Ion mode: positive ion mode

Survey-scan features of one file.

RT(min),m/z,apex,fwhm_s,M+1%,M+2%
2.24,621.761,5.3e4,2,57,-
2.24,588.788,3.6e4,2,54,-
2.24,610.770,2.5e4,2,52,-
2.26,391.232,3.0e4,3,64,-
2.27,476.761,3.7e4,2,47,-
2.27,318.177,2.8e4,3,44,-
2.30,261.130,1.4e5,2,9,-
2.30,298.097,5.1e4,2,11,-
2.31,375.187,2.8e4,2,19,-
2.33,148.113,1.0e5,2,10,-
2.33,188.071,9.4e5,2,9,1
2.33,146.060,1.3e5,2,8,-
2.33,118.066,7.7e4,2,7,-
2.33,485.359,4.8e4,2,27,-
2.33,205.097,4.0e4,2,10,-
2.33,243.184,3.5e4,2,-,-
2.33,170.060,2.7e4,2,12,-
2.41,482.514,3.2e4,2,-,-
2.41,482.261,3.1e4,2,60,-
2.42,442.561,4.4e4,2,69,-
2.43,475.920,9.4e4,2,71,-
2.44,305.158,6.7e4,2,12,-
2.44,284.185,6.2e4,2,-,-
2.52,214.917,1.2e6,1,-,-
2.52,84.958,1.0e6,1,-,-
2.52,344.875,2.2e5,2,-,-
2.52,232.927,1.2e5,2,-,-
2.52,298.042,7.4e4,2,-,-
2.52,279.093,6.6e4,2,-,-
2.52,316.051,2.7e4,2,-,-
2.53,392.928,3.6e4,2,-,-
2.53,510.585,4.7e5,2,76,-
2.53,765.368,5.9e4,2,75,-
2.53,523.231,5.3e4,2,83,-
2.53,392.677,4.6e4,2,42,-
2.54,268.154,4.9e4,2,15,-
2.56,349.184,6.0e4,2,12,-
2.56,327.200,2.9e4,2,12,-
2.60,660.917,8.7e4,2,-,-
2.60,660.779,8.6e4,2,-,-
2.60,770.733,7.4e4,2,-,-
2.60,770.902,7.2e4,2,-,-
2.60,660.633,6.4e4,2,-,-
2.60,529.031,5.8e4,2,-,-
2.60,661.063,5.3e4,2,-,-
2.60,771.062,4.9e4,2,-,-
2.60,578.307,3.9e4,2,-,-
2.60,578.434,3.4e4,3,-,-
2.60,423.426,2.9e4,2,-,-
2.60,709.790,2.9e4,2,-,-
2.60,578.179,2.9e4,3,49,-
2.60,423.227,2.4e4,2,-,-
2.61,710.082,4.0e4,2,-,-
2.61,528.777,3.9e4,3,79,-
2.61,709.940,3.5e4,2,-,-
2.61,448.192,3.4e4,2,63,-
2.61,710.225,2.8e4,2,-,-
2.61,828.086,2.6e4,3,-,-
2.61,771.232,2.5e4,2,-,-
2.61,316.212,2.9e5,2,13,-
2.61,652.808,1.4e5,2,58,-
2.61,661.209,2.6e4,3,-,-
2.66,393.210,3.7e4,2,14,-
2.66,388.253,2.6e4,2,18,-
2.69,543.616,8.0e4,2,84,-
2.69,433.193,2.6e4,2,67,-
2.75,432.282,3.3e4,2,18,-
2.75,437.236,3.0e4,2,19,-
2.76,599.389,3.1e4,2,33,-
2.77,397.227,1.8e5,2,42,-
2.80,609.297,2.2e5,1,30,6
2.80,305.151,9.6e4,2,37,-
2.84,476.305,2.6e4,2,21,-
2.85,513.613,2.9e4,2,80,-
2.87,565.603,2.5e4,2,83,-
2.87,523.932,8.0e4,2,85,-
2.88,393.204,1.6e5,2,35,-
2.88,393.456,1.4e5,2,-,-
2.88,623.068,4.5e4,2,42,-
2.88,622.813,3.5e4,2,97,-
2.93,471.263,7.2e4,2,-,-
2.93,471.013,6.9e4,2,57,-
2.93,627.682,3.0e4,2,-,-
2.93,627.674,2.6e4,2,20,-
2.94,400.241,1.2e5,2,69,-
2.94,528.789,2.4e4,2,60,-
2.95,599.855,7.5e4,2,62,-
2.95,610.850,6.0e4,2,60,-
2.95,514.803,5.4e4,2,53,-
2.95,441.270,2.4e4,2,55,-
2.99,459.232,7.3e4,2,53,-
2.99,459.482,7.0e4,2,-,-
2.99,611.971,2.7e4,2,124,-
3.01,539.958,3.4e4,2,86,-
3.02,214.917,1.2e6,1,-,-
3.02,84.959,1.1e6,1,-,-
3.02,186.922,2.1e5,2,-,-
3.02,344.876,2.1e5,1,-,-
3.02,279.093,6.1e4,1,15,-
3.02,298.042,6.0e4,1,-,-
